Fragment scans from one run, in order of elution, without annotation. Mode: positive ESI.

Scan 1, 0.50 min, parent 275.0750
m/z (Th)	int (%)
115.0370	3
159.0278	24
164.8667	1
185.0422	1
207.0225	1
232.9285	2
237.9097	2
257.1140	2
275.0742	100

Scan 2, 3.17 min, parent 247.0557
m/z (Th)	int (%)
75.0557	2
124.0875	10
201.0505	3
229.0452	24
247.0556	100

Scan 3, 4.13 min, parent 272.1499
m/z (Th)	int (%)
79.0549	6
81.0706	5
93.0704	5
107.0495	9
119.0858	4
121.1015	25
135.1171	16
145.1012	18
149.0965	37
155.0851	4
163.1121	38
166.1228	12
173.0966	19
181.1227	8
182.1542	5
191.1069	27
194.1176	23
208.1335	14
209.1171	10
212.1288	10
213.0434	5
226.1440	61
227.1275	15
231.0540	25
236.1284	8
249.0648	7
254.1389	100
272.1524	52

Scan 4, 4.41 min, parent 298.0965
m/z (Th)	int (%)
211.0641	10
213.0802	21
229.0750	87
231.0909	12
247.0856	33
257.0699	25
275.0805	100
293.0912	8
298.0969	3

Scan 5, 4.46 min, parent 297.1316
m/z (Th)	int (%)
81.0707	2
84.9604	11
85.0655	7
102.9708	3
154.1229	100
158.9282	8
176.9385	8
182.1179	78
186.9225	5
204.9339	11
214.9183	8
222.9437	4
232.9284	60
235.1891	3
237.1685	5
250.9389	34
261.1683	4
261.1965	8
279.1766	10
279.2077	16
297.1313	65

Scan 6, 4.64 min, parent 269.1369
m/z (Th)	int (%)
99.9306	2
133.0321	19
134.0353	10
137.1156	2
217.0833	2
251.1291	2
251.1772	3
269.1362	100

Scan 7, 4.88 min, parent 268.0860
m/z (Th)	int (%)
171.0332	7
189.0438	4
209.0489	8
227.0594	49
245.0701	100
263.0807	39
268.0855	3

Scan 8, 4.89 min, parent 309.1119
m/z (Th)	int (%)
171.0331	2
209.0485	3
227.0594	27
245.0700	100
263.0805	52
268.0861	3

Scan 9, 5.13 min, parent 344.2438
m/z (Th)	int (%)
81.0706	5
86.0971	10
89.0603	9
93.0707	6
95.0863	15
97.1019	7
99.0809	7
121.1015	6
125.0963	5
133.0864	8
135.0807	7
139.1123	5
140.1070	31
142.1236	6
149.0967	5
153.0916	18
154.1233	6
155.1068	5
158.1179	100
160.1334	10
172.1327	22
212.1280	8
230.1387	10
280.2269	9
308.2220	9
309.2053	5
326.2345	16
344.2401	62

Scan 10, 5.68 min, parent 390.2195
m/z (Th)	int (%)
81.0702	4
88.0400	4
97.1015	2
117.0372	3
135.1171	2
184.1331	4
201.0866	6
217.0815	94
231.0974	20
247.0913	4
255.0961	8
258.1048	2
259.0915	2
273.0809	4
273.1077	49
276.1186	3
291.1941	4
292.2271	9
304.6736	2
309.2086	2
319.1524	2
354.2480	9
355.1870	10
372.2125	9
372.2576	5
373.1966	100
390.2225	75

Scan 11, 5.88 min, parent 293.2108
m/z (Th)	int (%)
79.0550	13
81.0706	19
85.0654	11
90.9772	13
91.0548	14
93.0706	20
95.0498	53
95.0859	22
105.0706	10
107.0862	18
109.1018	12
111.0809	13
119.0864	21
121.1015	13
133.1015	15
135.1176	11
137.0965	16
145.1014	14
147.1169	12
149.0966	16
151.1121	71
159.1172	14
163.1118	32
177.1279	18
223.1337	23
257.1909	13
275.2004	53
293.2099	100

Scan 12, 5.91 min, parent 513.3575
m/z (Th)	int (%)
147.9394	1
237.1610	3
267.0902	1
275.2122	1
279.2087	1
288.0125	1
291.2070	2
293.2236	4
305.2233	1
309.2179	4
323.2343	4
365.2469	1
377.2462	1
379.2612	3
395.2549	3
409.2705	2
459.2672	1
459.3195	6
467.2366	2
477.3335	14
495.2721	1
495.3441	27
513.3550	100

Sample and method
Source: Mus musculus
Mass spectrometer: Q Exactive
Preparation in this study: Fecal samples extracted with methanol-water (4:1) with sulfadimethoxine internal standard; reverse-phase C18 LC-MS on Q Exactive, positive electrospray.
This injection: treatment: iron-enriched diet (0.6% Fe); material: feces; time: day 75; method: C18 reverse phase, positive ESI, Q Exactive; extract: methanol-water (4:1); health: healthy
Project: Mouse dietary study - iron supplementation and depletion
